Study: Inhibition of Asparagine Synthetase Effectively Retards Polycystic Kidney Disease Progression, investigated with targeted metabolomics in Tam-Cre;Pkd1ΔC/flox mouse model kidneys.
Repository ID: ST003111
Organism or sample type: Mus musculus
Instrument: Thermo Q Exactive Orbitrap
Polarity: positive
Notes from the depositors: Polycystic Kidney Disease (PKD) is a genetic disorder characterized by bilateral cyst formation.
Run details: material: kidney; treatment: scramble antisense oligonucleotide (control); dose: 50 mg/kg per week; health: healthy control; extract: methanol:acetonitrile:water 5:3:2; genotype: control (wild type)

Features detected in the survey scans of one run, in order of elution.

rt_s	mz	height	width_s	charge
47	131.930	1.6e5	5	-
47	149.940	1.2e5	5	-
47	89.507	1.1e6	1	-
47	99.014	2.2e5	2	-
48	110.020	1.2e6	3	-
48	450.019	1.0e5	3	-
48	90.008	8.6e4	1	-
48	247.042	2.1e5	5	-
48	145.990	9.7e4	4	-
48	89.507	1.7e6	3	-
48	428.037	8.8e5	5	1
48	105.520	1.6e5	4	-
48	127.979	1.6e5	4	-
48	168.983	9.9e4	5	-
49	90.526	8.5e5	3	-
49	182.985	7.4e5	3	1
49	88.076	1.8e5	5	-
49	90.008	1.0e5	2	-
49	229.975	1.0e5	3	-
49	113.071	9.7e4	13	-
49	261.491	1.3e5	4	2
49	110.522	1.0e5	4	-
49	182.029	1.3e5	4	-
49	140.996	7.7e4	10	-
49	172.977	1.6e6	2	-
49	99.512	1.4e6	3	-
49	111.020	9.8e5	3	-
50	185.983	1.4e5	56	-
51	204.123	1.3e6	2	-
51	608.089	4.6e5	9	1
51	211.069	4.0e5	5	-
51	241.975	9.8e4	5	-
51	189.087	6.9e5	2	1
51	172.060	1.6e5	4	-
52	222.112	1.3e5	14	-
52	169.036	4.1e5	2	-
52	309.089	1.6e5	1	-
52	179.048	9.8e4	2	-
52	128.951	7.9e4	58	-
52	150.058	1.5e6	2	1
52	166.053	8.9e5	2	1
52	148.043	5.8e5	2	-
52	166.072	2.2e5	2	-
52	251.070	1.9e5	2	1
52	133.032	1.5e5	1	-
52	224.128	1.2e5	5	-
52	262.998	8.3e4	3	-
52	177.087	8.3e4	1	-
52	291.951	7.7e4	4	-
52	287.980	1.7e6	2	1
52	210.061	1.1e6	2	1
52	437.973	9.9e5	2	-
52	438.981	7.4e5	2	1
52	129.018	5.8e5	1	-
52	613.159	4.6e5	1	1
52	230.990	4.5e5	2	-
52	229.155	4.1e5	2	1
52	175.024	3.5e5	1	-
52	212.008	3.5e5	2	-
52	193.034	2.6e5	2	-
52	325.056	2.0e5	2	-
52	409.019	2.0e5	2	-
52	290.978	1.9e5	2	-
52	158.118	1.9e5	2	-
52	233.982	1.7e5	2	-
52	219.966	1.6e5	3	-
52	291.976	1.5e5	2	-
52	220.129	1.4e5	2	-
52	407.043	1.2e5	1	-
52	290.135	1.1e5	1	-
52	442.976	1.1e5	1	-
52	285.985	1.0e5	2	-
52	456.039	1.0e5	2	-
52	470.144	1.0e5	1	-
52	441.978	8.9e4	1	-
52	342.575	8.3e4	2	-
52	291.987	7.9e4	1	-
53	153.041	1.6e6	1	1
53	130.050	1.4e6	1	1
53	204.134	1.2e6	1	1
53	271.140	1.1e6	1	1
53	165.055	1.1e6	1	1
53	242.982	1.0e6	4	1
53	305.128	8.6e5	1	1
53	267.134	8.1e5	1	1
53	666.132	7.0e5	2	1
53	114.055	5.2e5	2	-
53	335.977	4.5e5	2	1
53	162.076	4.0e5	2	-
53	208.064	4.0e5	2	-
53	248.149	3.8e5	1	-
53	204.032	3.8e5	2	-
53	285.102	3.3e5	2	-
53	113.035	3.3e5	2	-
53	147.029	3.3e5	1	-
53	233.113	3.2e5	1	-
53	176.055	3.2e5	2	-
53	186.022	3.0e5	2	-
53	218.114	3.0e5	1	-
53	160.108	2.6e5	1	-
53	136.076	2.5e5	2	-
53	201.087	2.4e5	1	-
53	272.020	2.3e5	2	-
53	157.013	2.3e5	2	-
53	245.077	2.3e5	1	-
53	371.604	2.2e5	1	2
53	232.027	2.2e5	2	-
53	160.133	2.0e5	1	-
53	206.048	1.9e5	2	-
53	139.003	1.9e5	3	-
53	140.987	1.8e5	4	-
53	349.118	1.8e5	1	-
53	158.045	1.8e5	1	-
53	450.987	1.7e5	1	-
53	241.155	1.7e5	2	-
53	277.085	1.6e5	1	-
53	240.109	1.5e5	1	-
53	456.542	1.5e5	1	-
53	188.092	1.4e5	2	-
53	145.513	1.4e5	2	-
53	437.133	1.4e5	1	-
53	198.037	1.3e5	2	-
53	297.144	1.3e5	1	-
53	318.120	1.3e5	1	-
53	238.093	1.2e5	1	-
53	251.038	1.2e5	1	-
53	348.955	1.2e5	6	-
53	393.983	1.1e5	2	-
53	258.054	1.1e5	1	-
53	252.053	1.0e5	1	-
53	219.134	1.0e5	1	-
53	261.144	9.8e4	2	-
53	86.060	9.7e4	3	-
53	272.070	9.7e4	1	-
53	154.518	9.2e4	2	-
53	157.021	9.0e4	2	-
53	328.983	8.6e4	2	-
53	494.976	8.1e4	1	-
53	160.060	7.9e4	2	-
53	289.151	7.8e4	1	-
53	330.060	7.7e4	2	-
53	269.088	3.7e5	3	1
53	264.054	3.4e5	4	1
53	205.064	2.4e5	2	-
53	174.124	2.0e5	2	-
53	304.103	1.6e5	2	-
53	147.044	1.5e5	1	-
53	322.107	1.4e5	2	-
53	230.982	1.4e5	9	-
53	284.099	1.4e5	2	-
53	247.129	1.2e5	2	-
53	203.103	1.2e5	2	-
53	360.529	1.0e5	4	-
53	174.076	9.7e4	2	-
53	230.965	8.6e4	5	-
53	190.071	5.3e5	2	1
53	405.009	2.5e5	12	-
53	229.118	2.4e5	2	-
53	181.053	8.5e4	2	-
53	212.053	2.9e5	2	-
53	99.014	2.3e5	7	-
53	261.058	2.0e5	5	-
53	206.045	1.6e5	21	-
54	89.507	1.9e6	5	-
54	176.092	1.3e5	12	-
54	110.522	1.0e5	2	-
54	255.232	1.3e5	73	-
55	99.014	2.8e5	6	-
55	99.512	1.5e6	6	-
55	213.980	2.0e5	8	-
55	188.055	1.1e5	6	-
55	133.105	8.4e5	9	1
55	110.522	1.4e5	2	-
56	144.982	9.2e4	19	-
56	170.045	8.8e4	9	-
56	89.507	2.0e6	2	-
57	190.988	2.7e5	8	-
57	126.972	1.9e5	10	-
57	176.038	1.9e5	9	-
57	170.982	1.3e5	9	-
57	142.966	1.1e5	8	-
57	244.998	1.1e5	7	-
57	137.988	1.7e5	21	-
57	214.004	1.4e5	8	-
57	90.008	1.2e5	2	-
59	90.008	1.2e5	1	-
59	292.202	9.3e4	2	-
59	146.165	7.7e4	2	-
61	99.014	2.8e5	2	-
62	162.058	3.3e5	8	-
62	239.100	1.1e5	9	-
62	464.081	3.3e5	3	1
62	110.522	1.0e5	5	-
62	314.091	8.7e4	1	-
62	91.006	1.3e5	56	-
62	90.009	1.2e5	4	-
62	240.036	1.0e5	9	-
62	612.128	8.3e4	3	1
62	469.106	7.9e4	2	-
63	99.512	1.7e6	12	-
